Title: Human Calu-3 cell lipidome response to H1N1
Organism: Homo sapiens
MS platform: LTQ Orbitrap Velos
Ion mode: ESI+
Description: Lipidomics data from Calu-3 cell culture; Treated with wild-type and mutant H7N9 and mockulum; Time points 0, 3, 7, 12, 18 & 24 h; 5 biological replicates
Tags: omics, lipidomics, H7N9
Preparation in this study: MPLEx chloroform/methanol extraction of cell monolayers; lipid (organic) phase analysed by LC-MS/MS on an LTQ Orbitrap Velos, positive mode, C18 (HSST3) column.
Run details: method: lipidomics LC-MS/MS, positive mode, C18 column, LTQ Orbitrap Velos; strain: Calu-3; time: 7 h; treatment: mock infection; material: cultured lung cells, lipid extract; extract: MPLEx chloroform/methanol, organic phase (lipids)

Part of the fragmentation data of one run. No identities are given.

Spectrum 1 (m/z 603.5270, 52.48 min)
135.0799|11
149.1467|10
163.0938|13
175.1245|13
263.2061|40
265.2768|100
266.2956|12
267.3264|39
319.2472|48
321.2239|13
339.3906|18
341.3163|50
529.6025|23
547.5186|13

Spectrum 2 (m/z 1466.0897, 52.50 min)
732.6086|84
733.5874|100
734.5704|19
746.5902|13
747.6100|14
748.6295|2
818.7124|1
915.6652|4
916.6487|6
917.6643|1
1406.1122|4
1407.1390|2

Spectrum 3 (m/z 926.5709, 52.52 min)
283.2424|15
345.2631|24
613.8864|15
644.6351|14
665.7139|12
684.7001|13
732.6780|29
742.7959|13
786.5850|12
788.6544|17
834.4974|14
866.5844|16
908.7654|100
909.5929|24

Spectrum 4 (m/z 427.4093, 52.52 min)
94.8642|5
97.1000|23
101.0586|59
102.8666|5
111.0427|100
111.1155|16
129.0531|70
185.1152|11
313.1131|5

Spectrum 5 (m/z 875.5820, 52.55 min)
353.0705|21
382.2784|11
550.8235|10
591.4724|10
613.5997|40
614.6045|16
615.6163|100
690.7134|83
728.3892|10
788.4000|10
793.5658|19
816.3026|37
833.6698|14
857.6954|35

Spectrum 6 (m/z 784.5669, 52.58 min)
184.0364|100
185.0858|37
185.9891|20
369.3171|4
464.4150|7
501.4140|6
601.5145|5
725.4299|5
738.7811|3

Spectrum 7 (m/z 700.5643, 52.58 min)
137.0070|2
146.9797|17
184.0705|30
252.2649|10
264.2648|100
282.2745|11
337.2674|4
448.4229|2
461.1707|2
495.4695|16
517.4476|4
520.5047|6
641.4415|15

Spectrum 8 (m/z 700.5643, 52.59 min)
184.0067|5
283.3049|3
361.3433|2
490.7021|1
502.6803|1
520.6458|4
585.3687|2
611.9031|1
630.6276|2
641.4637|100
642.3227|7
658.2379|2
668.5955|2
682.6388|25

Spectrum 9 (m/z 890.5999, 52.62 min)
516.5868|28
604.5104|48
610.3773|12
630.6400|100
707.4761|58
724.5223|47
749.5416|33
788.4469|29
803.6163|33
808.9438|45
831.7103|32
834.4525|50
862.4579|25
873.9241|18

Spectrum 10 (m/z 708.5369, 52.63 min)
124.9983|2
184.0709|100
185.0744|26
186.0751|11

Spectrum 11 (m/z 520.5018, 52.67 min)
121.0994|1
184.0705|1
252.2652|13
256.2598|2
264.2649|100
280.2593|1
282.2752|21
502.4909|3
520.5007|2

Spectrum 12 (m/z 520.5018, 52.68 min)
198.2491|6
247.2389|5
256.1275|3
264.2532|100
265.3243|4
282.2719|40
309.9728|4
394.2709|1
416.9921|10
490.6556|30
499.7707|7
502.5412|68
503.2505|1

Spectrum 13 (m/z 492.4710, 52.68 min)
93.0688|1
95.0845|2
109.0999|2
121.0997|2
135.1152|1
224.2344|13
228.2294|2
236.2343|100
252.2655|13
254.2448|16
256.2603|2
264.2652|97
282.2755|17
474.4610|1

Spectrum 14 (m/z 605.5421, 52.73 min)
93.0688|7
95.0845|80
97.1001|41
109.0999|55
111.1156|20
121.0997|21
123.1154|28
135.1151|20
137.1306|13
149.1306|12
151.1459|7
247.2383|7
265.2495|20
605.5434|100

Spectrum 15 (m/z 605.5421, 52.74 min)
149.1456|9
165.1838|7
239.2882|11
247.2488|18
249.2536|10
265.2207|100
266.3326|10
267.3216|43
293.2694|50
319.3284|7
321.3141|34
349.3471|20
531.6051|38
587.7610|7

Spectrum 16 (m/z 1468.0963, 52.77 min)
732.6400|39
733.6477|89
734.6368|100
735.6407|68
736.6395|22
746.6719|4
747.6368|10
748.6705|16
749.6498|8
916.7229|3
917.6556|6
918.6975|5
1408.1202|5
1409.1121|4

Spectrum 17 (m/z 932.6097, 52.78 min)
287.1060|37
524.0531|22
572.3274|76
690.7825|44
794.6801|20
808.6495|43
829.5347|22
842.7769|20
872.5721|96
873.7556|57
874.7646|100
900.6339|24
914.6941|77
921.8079|37

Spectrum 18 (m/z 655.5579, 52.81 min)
91.0531|31
93.0687|20
95.0844|55
97.1000|19
105.0686|33
107.0841|15
109.0998|35
119.0840|37
121.0996|18
123.1152|19
131.0838|15
133.0993|25
203.1765|22
655.5565|100

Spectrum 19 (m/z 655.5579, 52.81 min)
145.0072|12
159.0399|12
171.0658|10
201.1419|13
203.0756|27
215.1270|18
267.2255|21
297.2026|26
315.2901|16
341.2639|72
353.2582|9
371.2527|100
387.3831|11
581.5635|15

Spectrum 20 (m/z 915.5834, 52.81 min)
104.1058|7
123.0153|2
184.0707|100
189.1629|2
203.1768|2
297.2543|6
315.2636|11
341.3007|13
371.2894|16
389.2953|2
655.5552|7
670.4662|2
732.5643|2
915.5752|7

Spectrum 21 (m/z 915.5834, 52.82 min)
371.4147|52
631.3317|7
632.5415|13
655.6801|100
657.4866|8
659.6165|8
660.4539|15
661.3987|10
676.6771|7
686.5101|13
732.6788|69
811.5123|9
855.6931|17
897.6990|19

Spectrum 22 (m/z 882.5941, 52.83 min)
184.0645|100
255.2891|56
283.1017|17
504.3515|26
616.4120|19
627.6728|50
654.4148|18
710.4337|32
718.6782|25
754.7374|25
795.5271|61
822.6537|20
850.8599|19
864.8135|29

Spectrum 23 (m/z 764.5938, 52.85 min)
184.0413|100
283.1836|2
475.5028|4
480.5522|7
493.5555|2
524.5474|19
550.4510|3
623.6504|15
652.8502|4
666.5853|9
705.5763|9
715.3331|3
734.0012|3
746.6425|9

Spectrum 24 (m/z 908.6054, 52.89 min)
440.0957|17
566.4280|21
573.6242|17
592.7822|11
604.5455|20
635.3463|15
648.5836|13
696.4445|17
818.6936|23
848.8658|38
850.2128|58
889.8466|15
890.8892|40
908.6090|100

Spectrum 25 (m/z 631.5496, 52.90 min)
93.0688|52
95.0844|100
96.0878|22
97.1000|45
107.0842|35
109.0998|68
111.1155|23
121.0996|54
123.1152|33
135.1149|36
341.3004|49
342.3037|100
343.3064|59
631.5509|99

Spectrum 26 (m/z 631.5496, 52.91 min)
265.3284|3
271.2361|7
272.3255|8
273.3178|3
290.3020|3
297.3336|2
341.3136|48
342.2867|100
343.3120|55
346.3171|4
347.3684|7
349.3258|5
389.3429|2
557.5925|5

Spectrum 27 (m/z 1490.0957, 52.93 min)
706.6760|5
732.5920|100
733.5888|15
746.6199|14
756.6797|12
757.6274|15
758.6109|96
772.6998|15
783.6281|6
784.6813|4
915.5957|5
941.6726|5
967.7556|3
1431.1644|6

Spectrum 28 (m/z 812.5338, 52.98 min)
184.1066|33
226.0046|7
503.4622|5
514.2346|6
546.4401|11
574.4937|11
615.4550|10
627.6940|5
775.7388|14
782.4956|10
794.7290|32
812.5273|100

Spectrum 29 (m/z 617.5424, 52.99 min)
93.0688|10
95.0844|69
97.0637|14
97.1000|24
109.0998|44
111.1154|12
121.0996|17
123.1153|26
133.0996|12
137.1306|11
161.1302|15
341.3008|100
395.3103|11
617.5419|41

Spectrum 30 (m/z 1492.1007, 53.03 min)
732.6370|92
733.6351|94
734.6254|17
746.6372|11
747.7211|15
758.6494|86
759.6240|100
760.5955|27
772.6383|12
773.6547|15
916.7076|6
941.6732|5
942.7294|8
1432.1200|8

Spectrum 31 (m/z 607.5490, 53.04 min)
95.0844|56
96.0878|22
97.1000|26
109.0998|35
110.1032|17
111.1155|14
121.0997|20
122.1029|9
123.1153|16
135.1151|16
136.1185|9
265.2488|8
266.2531|12
607.5491|100

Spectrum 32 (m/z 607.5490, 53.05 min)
137.0623|12
247.2134|12
248.2411|16
249.2582|16
265.2991|51
266.2657|100
267.2523|67
268.2290|30
269.2843|16
321.3274|13
322.3932|15
323.3319|15
533.6534|46
589.6956|13

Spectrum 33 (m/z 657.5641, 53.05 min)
91.0531|71
92.0564|26
93.0688|42
95.0844|100
96.0876|33
97.1000|25
105.0686|58
107.0842|30
109.0998|51
119.0840|58
120.0873|27
123.1150|25
131.0838|25
133.0994|34

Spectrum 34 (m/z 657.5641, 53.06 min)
145.1118|15
201.1214|17
203.1488|23
268.2519|21
297.2777|18
298.2583|28
316.2759|19
341.3231|34
342.3256|76
343.3511|30
371.3567|43
372.3129|100
373.2942|59
583.6067|15

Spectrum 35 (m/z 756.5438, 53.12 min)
183.9812|50
496.3479|1
551.5451|1
571.5553|2
572.4844|19
573.5210|12
695.6838|11
696.5127|100
697.5078|73
698.2832|3

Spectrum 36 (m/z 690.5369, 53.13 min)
184.1528|100
265.1581|9
365.3616|7
434.2216|10
508.4877|13
571.4383|5
629.6578|12
630.6473|22
644.5451|4
671.3503|4
680.1868|9

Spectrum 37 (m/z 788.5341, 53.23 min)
183.8797|13
254.2146|6
504.4286|8
536.4642|7
560.7167|5
690.6429|16
726.7202|18
729.6285|100
770.6216|6

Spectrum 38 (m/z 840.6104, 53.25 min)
184.0477|30
305.8380|3
502.5116|7
504.2923|5
558.1186|3
613.4518|7
650.3491|3
655.8998|4
657.6033|10
735.4240|12
781.5283|26
782.1342|9
822.7589|100
826.1903|4

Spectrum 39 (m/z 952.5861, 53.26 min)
356.0534|13
532.2322|9
547.2762|13
612.2461|12
758.5648|100
767.7875|9
782.7484|9
822.7848|8
864.8618|8
892.7177|9
895.6603|23
899.2925|10
934.0947|9
934.7017|32

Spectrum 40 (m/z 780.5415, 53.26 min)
95.0845|2
109.1000|2
121.0996|2
135.1150|2
146.9799|100
184.0709|23
237.2184|3
265.2493|3
439.2168|4
467.2471|4
575.4961|41
597.4774|59
721.4688|10
780.5421|3

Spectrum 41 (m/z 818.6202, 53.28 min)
184.0482|77
185.0900|6
186.0695|7
619.5860|5
633.6517|85
635.6421|18
677.6562|9
678.7054|6
731.7339|11
755.6472|5
757.1639|7
759.5480|100
760.6665|46
800.7588|56

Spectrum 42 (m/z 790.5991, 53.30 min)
183.9847|100
204.1505|7
425.3804|4
524.3666|3
552.3939|4
591.4490|6
598.6990|6
605.5557|3
610.7263|10
687.4688|3
731.5726|15
734.4939|2
750.1851|2
772.7620|3

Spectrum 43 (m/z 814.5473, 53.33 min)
183.8775|14
532.4456|4
631.6192|23
640.0954|7
755.4884|100
776.1743|8
785.2096|7
796.7943|18
797.5702|10

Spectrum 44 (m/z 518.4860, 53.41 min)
95.0845|2
250.2500|13
256.2608|2
262.2497|100
280.2603|16

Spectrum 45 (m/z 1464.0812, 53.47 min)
704.6720|5
705.6616|11
706.5734|21
720.6461|3
732.5714|100
746.5848|14
758.5897|32
759.6210|9
760.6683|2
772.5492|4
915.6406|6
941.6285|9
942.6553|7
1404.9937|4

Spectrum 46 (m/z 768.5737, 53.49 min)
184.0249|100
185.1382|33
186.1004|10
405.4976|2
416.3602|3
476.3100|2
484.5348|2
526.4148|3
585.6763|3
654.4489|1
709.6355|21
710.4083|1
743.2408|2
750.7585|2

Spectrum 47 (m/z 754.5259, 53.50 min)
95.0845|2
109.0999|2
121.0997|2
124.9982|2
146.9799|100
184.0709|74
185.0744|4
237.2182|2
439.2167|4
441.2324|2
549.4805|45
571.4617|62
695.4529|14
754.5236|4

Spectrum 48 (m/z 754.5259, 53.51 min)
184.0649|4
212.1358|1
469.2185|1
500.4998|1
571.5521|15
572.4455|2
595.5739|1
617.9479|1
629.6190|3
631.7733|1
695.5343|100
696.3149|2
697.3180|2

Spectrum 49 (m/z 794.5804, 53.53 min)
166.0082|13
176.9458|17
184.1099|100
185.1014|32
186.1755|5
291.1241|3
454.4479|9
611.4708|4
614.8875|5
733.4302|5
735.5938|27
748.6101|8
758.7015|8
791.2994|7

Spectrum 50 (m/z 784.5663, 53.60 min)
184.0273|100
184.9735|31
186.0452|9
527.4385|2
528.5335|1
601.6534|2
697.6216|2
724.6644|4
725.5948|18
726.2635|2
766.8035|1

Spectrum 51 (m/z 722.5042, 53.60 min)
91.0532|7
93.0688|7
95.0845|6
107.0843|6
117.0685|6
119.0842|9
129.0530|7
131.0839|8
146.9799|10
184.0710|100
185.0744|21
266.2808|12
359.2538|46
364.2568|20

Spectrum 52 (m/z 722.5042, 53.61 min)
183.9858|11
185.0667|3
185.9810|1
266.2817|2
359.2453|33
360.0002|1
361.3397|2
362.1985|6
364.2300|100
597.5423|6
598.5270|18
704.5133|21
705.5648|2

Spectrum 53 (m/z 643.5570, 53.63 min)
91.0532|25
93.0689|82
95.0845|100
97.1001|30
105.0687|23
107.0844|52
109.0999|67
111.1156|13
119.0841|15
121.0998|53
123.1154|27
135.1151|39
191.1770|28
643.5574|61

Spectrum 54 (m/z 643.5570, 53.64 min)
145.0125|10
173.1241|8
191.1015|24
203.1807|9
229.1374|9
247.2150|8
267.2002|22
285.2023|47
303.3393|24
323.3044|8
341.2580|84
359.2891|100
569.5782|15
587.5518|11

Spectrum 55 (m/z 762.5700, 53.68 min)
98.9830|1
104.1059|2
124.9983|6
184.0709|100
185.0745|18
186.0751|17
187.0787|4

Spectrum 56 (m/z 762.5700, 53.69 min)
184.0196|100
185.1150|27
186.0994|23
187.0711|5
266.1694|2
506.3298|2
511.0758|2
621.2617|3
646.3444|2
703.4993|36
715.6178|3
718.8008|2
719.5231|3
744.6652|8

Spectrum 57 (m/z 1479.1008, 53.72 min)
720.5444|76
721.5885|89
722.5850|9
734.5894|10
735.7430|11
747.7183|8
758.6381|80
759.6021|100
760.6360|18
772.6901|11
773.6856|15
903.6271|7
904.6721|8
1420.1770|10

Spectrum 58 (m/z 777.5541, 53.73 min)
167.1961|2
184.0708|100
185.0747|15
186.0755|3
280.9364|2
295.2090|2
402.6549|2
478.3215|10
502.3219|13
575.4904|4
645.3288|2
670.1530|2
679.5040|2
758.5455|3

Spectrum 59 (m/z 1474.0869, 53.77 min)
714.6096|17
715.5942|13
716.5870|100
730.7844|6
732.6527|9
742.6906|13
758.6094|80
759.6109|18
760.6809|5
772.7244|13
899.6962|5
941.6512|9
1414.3411|4
1415.2485|7

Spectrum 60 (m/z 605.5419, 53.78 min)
95.0845|48
97.1001|25
109.1000|34
111.1156|13
121.0997|12
123.1154|17
135.1152|15
137.1308|8
149.1305|7
151.1463|5
247.2390|8
265.2494|20
267.2649|8
605.5427|100

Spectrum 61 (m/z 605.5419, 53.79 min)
134.9878|8
137.1305|5
149.0806|6
151.1403|6
165.0850|7
247.2086|25
249.2194|7
265.2415|100
267.2313|48
303.2805|5
321.2519|51
341.2181|12
531.5403|32
575.4286|16

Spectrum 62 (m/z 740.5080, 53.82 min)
91.0533|6
95.0846|11
105.0688|5
109.1001|7
119.0843|8
121.0999|4
133.0997|6
184.0712|100
203.1769|9
239.2340|5
313.2703|51
330.2755|5
367.2804|4
599.4960|39

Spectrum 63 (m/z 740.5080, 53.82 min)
183.9900|100
258.8010|5
460.3563|11
500.3724|10
586.6307|7
588.5514|5
599.7543|13
605.5961|15
616.6417|10
680.4680|8
681.6082|15
696.7130|12
722.7657|10
736.7933|4

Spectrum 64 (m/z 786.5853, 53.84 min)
184.0004|100
185.0475|33
186.1630|10
212.1754|3
331.0166|5
520.5539|2
568.4271|3
601.4916|4
644.1982|2
645.5321|2
727.6450|6
728.6628|2
746.6312|2
767.7000|2

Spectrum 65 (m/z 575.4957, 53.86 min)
93.0688|13
95.0844|49
97.1001|29
107.0843|12
109.0999|33
111.1155|18
121.0997|43
123.1153|19
135.1151|43
137.1306|12
149.1305|20
237.2181|22
265.2491|22
575.4957|100

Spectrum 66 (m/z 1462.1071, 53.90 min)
703.9412|16
704.6620|100
718.5499|12
720.7714|3
730.6931|5
742.6635|9
758.5863|83
759.5660|12
772.6840|6
773.5662|3
887.6838|4
941.7885|15
942.6613|7
1403.1151|3

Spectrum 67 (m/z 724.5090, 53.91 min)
364.3636|22
365.2394|28
469.0080|70
599.6375|100
600.8915|18
602.7375|21
665.4766|18
679.7256|16
697.9172|33
704.3633|35
705.8826|30
706.6378|25
715.8165|18
717.1510|18

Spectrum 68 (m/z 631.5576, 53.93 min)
93.0687|8
95.0844|62
97.1000|23
107.0843|9
109.0998|45
111.1154|9
121.0995|19
123.1153|24
135.1150|14
137.1306|10
147.1150|6
267.2649|7
291.2645|8
631.5569|100

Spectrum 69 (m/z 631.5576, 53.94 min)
175.1439|10
177.0988|19
249.2545|12
265.2684|21
267.1562|36
273.2119|47
275.3227|8
291.2468|53
293.2907|21
329.2110|11
341.2801|50
347.3812|100
557.6216|26
575.5587|11

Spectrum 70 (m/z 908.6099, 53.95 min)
281.2208|22
299.1325|12
355.2608|14
430.0313|14
478.5176|13
502.4495|15
505.3647|14
626.5319|28
653.7302|18
805.5052|21
848.6099|100
849.6107|56
872.7258|16
890.8047|16

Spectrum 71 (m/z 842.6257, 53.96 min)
183.9831|100
464.4230|3
562.1825|2
654.6781|3
657.6216|5
658.3623|2
687.5103|2
755.8644|3
767.8766|2
782.8694|4
783.5571|10
805.6273|2
824.5446|7
825.8600|3

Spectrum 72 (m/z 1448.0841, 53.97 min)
690.6152|83
691.6915|1
704.6517|11
716.5756|2
758.6305|100
759.6621|1
772.6295|15
843.7728|1
873.7529|4
882.8766|1
941.7496|10
1389.1256|4

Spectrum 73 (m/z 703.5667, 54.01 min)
184.0226|100
184.9391|1
364.3609|1
365.3033|1
540.6010|4
541.6122|23
685.6513|13

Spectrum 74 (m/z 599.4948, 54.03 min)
91.0532|28
93.0689|19
95.0845|51
105.0686|25
107.0842|13
109.0999|30
119.0842|36
121.0997|16
123.1154|14
131.0840|12
133.0996|26
203.1766|20
313.2698|100
599.4941|25

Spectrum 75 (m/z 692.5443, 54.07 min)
184.0941|100
185.0773|14
186.0397|9
196.1884|18
266.2413|8
277.2292|7
451.7717|9
454.4560|10
463.4395|5
481.3064|16
482.6920|5
568.3721|7
598.2172|7
674.2692|17

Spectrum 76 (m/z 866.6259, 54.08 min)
183.9895|16
283.2680|6
502.3817|11
584.4254|10
601.5903|7
608.4482|6
610.0935|6
648.4927|6
681.4906|7
683.6094|43
806.8334|42
807.5759|100
810.7069|15
848.7881|26

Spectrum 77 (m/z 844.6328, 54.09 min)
184.0395|89
185.1431|21
562.2809|8
564.3323|7
637.6368|9
659.5990|100
661.5705|10
746.8297|7
757.6572|12
784.6759|7
785.6929|17
786.7766|39
806.7677|9
826.6864|23

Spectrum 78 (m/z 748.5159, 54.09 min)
184.0552|32
185.0411|4
217.0355|1
221.0267|1
371.2661|2
390.1967|5
463.4541|2
494.8777|2
524.3034|2
602.9442|5
623.6256|44
624.5642|100
625.4467|14
687.6816|4

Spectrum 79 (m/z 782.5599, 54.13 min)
184.0692|100
414.3512|6
449.9065|1
496.3564|5
526.2192|2
576.7205|3
597.4575|2
598.7980|4
599.5256|13
687.5729|2
722.5756|5
723.6199|30
735.5981|3
755.3141|2

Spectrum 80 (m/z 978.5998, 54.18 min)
252.2021|29
345.2569|24
527.3308|18
592.4473|39
662.8413|35
753.7441|22
767.7424|24
784.7272|100
849.0217|58
935.6042|28
945.8236|40
960.8844|39
961.7003|25
969.3030|35

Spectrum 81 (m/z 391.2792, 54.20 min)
181.0166|22
292.1304|7
293.3339|100
305.1268|5
375.1496|10
388.8784|4

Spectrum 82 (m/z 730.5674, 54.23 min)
184.1318|100
467.3107|4
508.3236|4
584.6790|6
596.4159|8
606.0360|5
606.6625|15
607.9532|4
670.8461|4
671.6770|9
712.0925|12
712.8053|7
723.0984|5
730.5752|28

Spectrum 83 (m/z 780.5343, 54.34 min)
124.9984|1
146.9800|14
184.0710|100
575.4965|6
597.4777|22
721.4692|13
780.5368|7

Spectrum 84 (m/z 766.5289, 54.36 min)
91.0532|9
95.0844|16
105.0686|8
109.0999|10
119.0841|13
121.0997|12
133.0994|10
135.1151|8
184.0708|58
203.1766|18
265.2491|14
330.2750|10
339.2848|94
625.5101|100

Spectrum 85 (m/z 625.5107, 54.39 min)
91.0532|74
93.0688|60
95.0845|100
97.1001|34
105.0687|54
107.0843|38
109.0999|52
117.0685|20
119.0842|63
121.0997|58
131.0839|23
133.0995|45
135.1151|42
339.2850|47

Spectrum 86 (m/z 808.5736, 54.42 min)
184.0241|100
319.7518|2
504.5804|2
522.5133|1
526.3414|3
571.2098|1
624.5447|6
625.5297|18
747.5417|3
748.5818|14
749.5038|66
750.1211|2

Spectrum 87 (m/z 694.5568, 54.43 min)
104.1059|1
124.9985|2
184.0710|100
185.0745|26
186.0752|11

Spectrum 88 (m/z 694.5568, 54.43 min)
184.0096|100
185.0086|33
186.0595|14
484.4699|1
510.5827|1
676.5126|1

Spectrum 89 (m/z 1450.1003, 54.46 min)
690.5519|15
691.5717|17
692.5790|100
704.6787|4
706.6882|12
758.5883|86
759.6051|19
760.6183|6
772.6561|16
773.7683|3
875.6509|3
941.6128|11
942.6224|2
1391.1322|5

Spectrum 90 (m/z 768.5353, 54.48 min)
184.0220|13
585.6565|7
625.6130|8
626.6329|12
627.6050|100
628.4030|1
670.7091|1
709.5253|46

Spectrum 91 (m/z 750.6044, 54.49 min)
95.0844|1
97.0999|1
104.1061|1
124.9981|3
184.0708|100
185.0743|33
186.0751|32
187.0786|6
188.0795|1
609.5120|1
